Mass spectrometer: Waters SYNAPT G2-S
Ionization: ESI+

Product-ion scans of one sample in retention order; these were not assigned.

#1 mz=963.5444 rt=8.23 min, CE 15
strong (>30%): 86.097 129.102 747.372 757.095 770.595 772.006 800.070 827.997 838.717 848.452 864.918 866.349 886.473 896.051 909.130 910.653 922.286 926.468 927.854 928.095 933.590 934.152 934.543 936.650 939.210 940.852 943.636 948.359 950.072 950.701 954.147 958.198 958.418 958.855 959.342 960.283

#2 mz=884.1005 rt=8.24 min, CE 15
strong (>30%): 58.034 61.991 81.939 83.949 93.941 97.939 105.121 110.138 118.966 129.103 141.115 143.818 164.166 228.267 367.152 723.695 728.577 732.223 733.381 748.815 763.557 765.790 786.757 823.073 824.060 825.927 831.537 834.989 835.836 844.365 858.743 862.205 862.322 862.586 865.863 879.489

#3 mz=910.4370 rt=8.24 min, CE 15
strong (>30%): 72.081 120.081 129.104 136.076 196.141 240.839 680.576 724.254 740.595 783.837 809.791 841.255 848.761 849.195 858.834 859.009 860.390 860.884 865.471 868.996 869.438 872.315 875.433 877.290 880.188 886.680 887.422 889.057 890.403 895.172 895.548 896.526 897.152 900.080 900.632 907.481

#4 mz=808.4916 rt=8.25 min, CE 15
strong (>30%): 70.066 84.045 84.081 86.097 110.071 120.081 129.103 136.076 159.092 609.296 632.910 636.354 653.088 693.168 704.811 705.003 738.848 762.610 765.820 775.977 778.053 783.539 785.414 791.182 793.734 795.337 796.315 798.844 798.905 800.725 801.476 801.713 802.408 802.962 803.904 806.473

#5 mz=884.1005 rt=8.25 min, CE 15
strong (>30%): 70.066 86.097 110.072 120.081 129.103 136.076 208.182 675.654 720.506 739.009 744.173 771.382 787.438 790.441 790.866 799.178 811.778 822.302 822.393 824.112 830.651 831.676 833.697 838.145 840.112 842.421 843.722 847.469 860.217 861.648 866.624 868.286 871.690 878.382 880.635 882.072

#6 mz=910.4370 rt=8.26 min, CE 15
strong (>30%): 70.065 84.081 86.097 110.071 120.082 129.102 136.077 761.702 774.246 778.237 784.189 784.425 790.700 818.709 824.331 834.761 834.807 855.071 858.928 859.567 862.236 863.920 866.067 869.839 873.731 876.634 879.458 882.202 886.361 886.392 895.043 895.324 897.922 898.964 903.938 906.125

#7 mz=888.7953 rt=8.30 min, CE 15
strong (>30%): 54.903 58.024 67.933 73.962 78.033 84.082 86.097 92.062 94.117 109.037 120.082 121.031 122.078 129.103 136.076 143.845 216.170 404.691 494.284 703.286 763.311 776.755 784.696 787.045 792.921 800.784 807.453 821.071 830.482 866.664 867.317 869.672 874.642 881.825 885.418 886.276

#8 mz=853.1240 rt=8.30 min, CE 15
strong (>30%): 70.066 84.045 84.082 86.096 110.071 120.081 129.102 136.076 159.092 663.713 693.738 706.122 730.576 745.864 755.193 755.950 756.708 773.383 773.537 781.561 803.395 804.229 804.961 812.183 829.257 829.377 830.042 830.445 833.976 838.868 845.120 845.147 845.465 849.289 849.526 853.125

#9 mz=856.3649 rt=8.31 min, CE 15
strong (>30%): 70.066 84.081 86.096 120.082 129.103 136.076 296.299 423.108 601.828 624.402 675.888 700.732 705.997 728.595 746.539 749.416 765.194 781.499 784.609 788.109 794.709 807.689 808.858 816.886 822.885 822.911 823.939 839.870 841.122 841.890 843.944 844.224 844.584 850.380 851.206 853.940

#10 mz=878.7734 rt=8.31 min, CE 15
strong (>30%): 70.065 72.081 84.081 86.097 120.082 129.102 136.075 674.697 700.628 715.290 735.579 748.407 756.784 764.089 796.125 798.691 800.416 804.613 808.271 808.498 823.774 831.259 833.164 833.359 836.275 842.699 842.745 847.450 850.125 854.741 858.611 863.269 866.562 871.267 873.234 878.779

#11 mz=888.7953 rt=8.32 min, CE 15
strong (>30%): 70.066 84.081 86.098 120.082 129.103 136.075 294.248 598.307 703.378 730.960 747.309 778.922 807.292 811.531 813.586 815.439 829.145 833.970 845.009 845.266 846.549 847.144 849.970 858.192 862.815 866.427 868.145 870.184 870.430 872.518 873.827 882.646 884.823 885.287 885.312 888.801

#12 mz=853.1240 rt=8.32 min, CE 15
strong (>30%): 70.066 84.081 86.097 120.081 129.102 136.077 614.556 738.115 743.398 769.563 771.545 773.730 775.835 777.694 783.338 786.441 797.418 799.668 803.944 807.628 808.942 811.653 812.132 812.972 815.173 817.112 817.711 823.088 829.937 837.356 837.429 843.825 847.953 848.083 848.561 849.383

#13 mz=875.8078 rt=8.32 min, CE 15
strong (>30%): 70.066 84.082 86.097 120.081 129.102 136.076 227.748 337.135 621.794 773.586 777.110 795.846 803.594 804.426 808.175 818.936 826.999 828.544 828.766 835.275 837.785 842.336 844.141 850.067 853.081 853.315 855.422 859.307 860.269 865.258 869.212 870.248 871.271 873.180 873.260 873.409

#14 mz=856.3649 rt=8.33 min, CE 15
strong (>30%): 84.081 86.097 110.073 120.081 129.103 136.077 597.784 674.197 698.451 738.950 739.074 739.627 741.194 753.742 756.206 768.409 779.433 785.006 786.839 787.158 788.620 791.762 793.786 802.012 808.086 814.954 819.799 824.376 826.276 827.244 835.533 841.150 845.065 847.234 851.403 852.555

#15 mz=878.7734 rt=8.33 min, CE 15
strong (>30%): 70.065 84.081 86.096 120.080 129.103 136.076 159.093 703.235 717.716 745.745 753.677 780.769 785.047 795.255 796.702 800.431 801.374 803.535 816.055 819.750 825.293 835.506 838.671 841.229 842.699 845.352 845.634 850.452 853.027 857.469 864.264 865.931 868.555 870.203 870.790 874.227

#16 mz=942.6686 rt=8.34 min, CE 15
strong (>30%): 66.029 83.070 90.000 91.056 95.048 129.034 130.966 153.906 167.197 172.819 289.101 716.639 763.064 795.138 795.987 804.605 806.103 815.137 842.432 850.178 868.823 869.041 873.856 879.205 889.311 889.361 891.381 892.547 894.324 909.312 912.915 919.199 934.441 938.598 939.539 940.088

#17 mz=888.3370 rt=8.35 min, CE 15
strong (>30%): 70.066 84.046 84.081 86.096 110.073 120.082 129.103 136.077 730.549 736.689 746.257 753.624 764.765 773.847 808.255 808.574 835.790 840.365 843.173 846.419 848.464 852.197 853.764 861.338 861.835 868.728 869.589 870.187 877.452 877.992 879.309 881.839 884.018 885.576 885.862 886.139

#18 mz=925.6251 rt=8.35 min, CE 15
strong (>30%): 120.081 129.103 136.076 768.270 813.793 823.671 825.950 834.750 840.740 846.893 852.167 860.395 861.148 865.507 871.304 880.586 881.792 882.439 884.241 885.360 891.312 891.904 897.278 898.218 900.099 902.744 907.206 909.675 911.814 913.752 913.881 916.068 916.328 917.274 923.839 923.875

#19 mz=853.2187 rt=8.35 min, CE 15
strong (>30%): 70.065 84.080 86.098 110.072 120.081 129.103 136.076 159.091 636.892 695.378 699.973 706.410 708.996 734.920 740.941 744.387 746.869 788.126 792.724 794.060 800.250 810.981 815.587 826.489 827.480 827.664 828.887 829.515 839.737 839.927 843.247 845.354 847.941 848.513 851.588
medium (5-30%): 820.105

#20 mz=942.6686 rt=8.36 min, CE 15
strong (>30%): 110.072 120.081 136.076 750.765 767.757 782.762 798.626 810.483 838.781 841.487 843.354 846.253 851.253 856.166 870.380 870.970 876.455 881.050 882.292 890.511 894.393 894.481 898.233 900.182 902.295 908.768 913.305 914.645 918.357 918.684 924.482 934.457 935.364 935.449 936.783 939.495

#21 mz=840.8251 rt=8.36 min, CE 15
strong (>30%): 70.065 72.081 84.045 84.082 86.097 120.082 129.103 136.077 653.356 702.742 709.384 725.142 743.245 749.400 752.192 772.176 781.196 785.332 785.412 786.147 786.618 789.817 790.711 794.731 807.729 808.454 817.317 818.417 825.003 826.198 829.581 829.815 830.970 831.464 836.776
medium (5-30%): 784.009

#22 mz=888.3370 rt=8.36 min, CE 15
strong (>30%): 70.065 84.080 86.097 120.081 129.102 136.076 159.092 703.022 756.094 783.497 801.341 831.559 832.256 836.445 844.749 846.676 852.021 855.272 856.438 861.257 861.384 865.403 867.607 871.807 875.950 881.598 883.278 883.714 886.585
medium (5-30%): 110.071 760.030 793.492 825.442 827.003 850.348 863.900

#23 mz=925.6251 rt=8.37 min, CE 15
strong (>30%): 84.080 86.098 120.081 129.103 136.076 755.934 760.936 795.007 809.083 837.288 838.435 839.085 840.244 847.139 866.080 867.571 879.225 881.888 894.472 900.081 902.392 908.344 908.639 908.815 910.772 912.538 913.566 915.333 918.250 918.976 919.879 920.652 921.007
medium (5-30%): 70.065 850.834 922.119

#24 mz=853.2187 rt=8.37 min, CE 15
strong (>30%): 70.065 84.082 86.097 120.079 120.082 129.103 136.077 159.092 311.691 661.925 692.877 700.179 713.565 717.332 726.838 739.732 763.763 766.643 778.404 779.233 803.269 805.983 806.806 809.262 810.004 811.852 818.429 821.695 825.799 828.200 830.567 837.200 840.110 844.355 844.430 846.953

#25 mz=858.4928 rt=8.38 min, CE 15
strong (>30%): 53.999 58.910 61.037 74.106 75.014 79.070 81.091 84.082 85.926 86.097 91.923 104.998 120.082 129.102 136.076 138.041 159.884 743.716 773.453 781.206 788.434 792.797 796.710 799.212 806.305 811.607 814.239 817.786 819.883 834.073 834.720 840.548 852.286 853.157 853.652 853.798

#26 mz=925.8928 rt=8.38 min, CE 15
strong (>30%): 84.081 86.097 120.081 129.102 136.075 246.120 742.936 745.328 758.337 763.643 778.069 785.812 801.339 804.070 804.863 841.239 845.281 866.871 868.364 874.629 876.164 883.179 885.125 887.333 889.753 891.950 894.038 894.193 895.419 896.679 897.040 903.003 907.739 910.708 911.273 921.958

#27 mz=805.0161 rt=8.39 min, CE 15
strong (>30%): 70.065 72.081 84.081 86.097 110.071 120.081 129.103 136.076 213.000 576.865 647.735 678.902 711.784 712.398 712.765 715.962 721.789 724.348 733.778 735.117 742.684 743.185 751.515 759.071 760.823 772.705 790.858 793.596 799.080
medium (5-30%): 141.104 251.217 673.058 730.689 740.026 745.222 791.293

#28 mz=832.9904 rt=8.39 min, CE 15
strong (>30%): 84.081 86.096 110.071 120.082 129.102 136.075 159.091 651.865 688.523 691.902 708.711 710.332 710.625 724.045 742.974 748.709 748.761 759.601 761.979 762.725 764.163 769.197 776.689 783.251 783.661 787.588 788.597 798.229 798.556 800.908 805.275 806.038 827.830 829.555 831.014 831.382

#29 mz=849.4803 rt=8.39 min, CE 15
strong (>30%): 70.065 84.082 86.096 120.081 129.104 136.075 655.178 656.681 737.127 751.900 752.466 753.733 761.499 773.880 777.764 778.022 790.485 794.686 802.641 813.876 817.449 818.561 822.868 826.564 831.689 832.698 833.316 834.989 840.941 841.141 844.355 844.436 845.417 845.437 846.478 847.153

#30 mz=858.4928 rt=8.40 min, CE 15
strong (>30%): 70.065 84.081 86.096 110.072 120.081 129.102 136.076 708.018 755.891 765.014 780.831 780.949 793.742 796.667 799.508 804.126 806.331 808.567 810.874 812.336 814.630 815.512 818.407 819.450 826.107 833.202 833.282 835.554 836.903 839.296 841.658 842.685 847.679 848.462 850.698 855.326

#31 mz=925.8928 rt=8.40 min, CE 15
strong (>30%): 84.081 120.081 129.104 136.075 384.896 660.544 708.166 732.769 766.238 772.741 792.841 797.259 805.299 812.865 835.805 847.979 848.328 863.836 866.663 874.584 875.029 889.168 896.275 901.048 912.477 912.543 913.373 914.166 915.378 915.851 916.360 919.435 919.814 920.691 922.953 923.059

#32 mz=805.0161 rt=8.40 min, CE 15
strong (>30%): 70.065 84.081 86.097 120.082 129.102 136.076 159.095 657.328 676.972 715.036 730.311 744.573 744.994 747.733 748.597 756.307 765.051 766.387 769.038 772.062 772.278 774.826 779.999 780.771 781.486 781.624 783.534 784.053 784.122 788.311 789.981 796.322 796.607 797.179 797.474 799.977

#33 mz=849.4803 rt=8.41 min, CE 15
strong (>30%): 70.065 84.045 84.081 86.098 110.072 120.081 129.104 136.077 631.015 641.321 667.010 743.684 758.084 765.812 769.682 774.062 780.159 788.706 792.644 794.119 795.183 800.595 802.086 805.159 806.611 809.460 811.725 828.452 833.706 835.323 835.695 837.234 839.194 839.561 844.133 844.906

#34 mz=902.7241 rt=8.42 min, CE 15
strong (>30%): 52.989 56.912 60.907 73.053 79.895 89.088 89.906 120.081 128.134 136.076 153.868 160.903 208.230 753.536 758.588 762.272 763.456 764.077 764.240 781.177 814.046 818.223 821.827 826.124 827.367 832.079 838.672 840.696 840.801 843.222 847.668 855.267 869.664 877.529 889.038 894.481

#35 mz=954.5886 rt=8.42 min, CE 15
strong (>30%): 84.081 86.097 120.081 129.102 136.077 774.012 776.757 798.406 813.740 830.236 851.489 862.525 874.967 875.153 915.310 915.717 921.529 924.021 932.495 932.970 934.129 935.806 935.888 941.914 942.428 944.927 947.691 949.901 950.183 950.548 951.100 951.182 951.908 952.333 952.903 953.043

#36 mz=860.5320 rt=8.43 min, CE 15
strong (>30%): 72.081 84.044 84.081 86.097 91.055 120.081 129.103 136.078 288.031 645.249 676.742 686.526 694.423 715.827 725.610 725.770 733.950 794.719 795.431 801.783 804.254 811.328 811.673 818.379 832.022 832.445 834.106 845.958 846.210 847.490 848.809 853.926 854.850 855.339 856.821 857.382

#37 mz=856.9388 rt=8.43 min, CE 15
strong (>30%): 70.066 72.080 84.082 86.097 110.071 120.081 129.102 136.077 719.251 746.603 759.402 784.753 787.343 789.951 795.544 798.562 800.823 804.310 807.201 821.221 825.780 826.698 827.427 827.591 832.169 835.619 840.004 842.869 844.513 847.399 847.456 851.417 852.326 852.831 853.755 854.342

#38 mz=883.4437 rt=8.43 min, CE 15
strong (>30%): 84.081 86.097 110.073 120.081 129.102 136.076 730.655 749.637 767.119 768.422 778.392 779.750 807.419 808.047 808.805 824.481 830.361 831.869 839.320 841.075 843.459 846.505 846.854 853.384 853.973 859.447 863.475 871.889 873.857 874.358 874.793 876.122 876.744 877.774 878.104 880.353

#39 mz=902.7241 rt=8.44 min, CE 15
strong (>30%): 70.065 84.082 120.081 129.102 136.077 718.530 759.577 764.035 774.426 801.910 804.948 807.216 808.039 808.653 821.419 822.313 825.956 834.128 858.227 859.642 862.571 871.360 872.117 873.997 876.690 878.856 882.135 886.947 888.482 888.711 890.736 890.798 895.950 899.402 900.885 902.711

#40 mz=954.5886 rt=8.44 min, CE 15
strong (>30%): 86.097 120.080 129.103 717.228 757.134 770.392 815.203 821.677 830.327 833.906 834.080 851.982 858.445 862.964 869.808 874.558 879.607 882.934 885.524 897.423 924.992 930.948 933.558 939.550 940.742 941.551 943.563 944.057 944.661 944.754 945.758 948.535 950.773 952.661 952.808 954.586
